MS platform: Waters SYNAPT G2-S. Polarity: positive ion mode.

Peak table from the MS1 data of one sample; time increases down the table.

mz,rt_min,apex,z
221.139,21.56,2.6e2,-
373.218,21.62,4.1e2,-
359.238,21.62,3.9e2,-
837.764,21.62,3.8e2,-
278.109,21.62,3.8e2,-
235.180,21.62,3.7e2,-
170.118,21.62,3.5e2,-
224.176,21.62,2.7e2,-
665.421,21.70,4.5e2,-
343.015,21.70,4.3e2,-
285.289,21.70,3.6e2,-
351.140,21.70,3.5e2,-
213.241,21.70,3.4e2,-
658.514,21.70,3.1e2,-
591.386,21.70,2.6e2,-
320.716,21.70,2.6e2,-
325.211,21.70,2.4e2,-
220.190,21.70,2.2e2,-
822.748,21.75,8.2e2,-
162.092,21.75,4.4e2,-
503.332,21.75,3.7e2,-
137.095,21.75,3.4e2,-
227.201,21.75,3.3e2,-
367.155,21.75,3.1e2,-
688.521,21.75,2.2e2,-
308.187,21.83,1.1e3,-
710.208,21.83,9.5e2,-
193.145,21.83,5.8e2,-
810.751,21.83,5.6e2,-
432.279,21.83,5.3e2,-
673.337,21.83,5.1e2,-
788.609,21.83,4.7e2,-
527.244,21.83,4.6e2,-
823.741,21.83,4.5e2,-
564.357,21.83,3.9e2,-
268.977,21.83,3.9e2,-
632.113,21.83,3.4e2,-
297.043,21.83,3.2e2,-
685.432,21.83,3.1e2,-
820.733,21.89,5.3e2,1
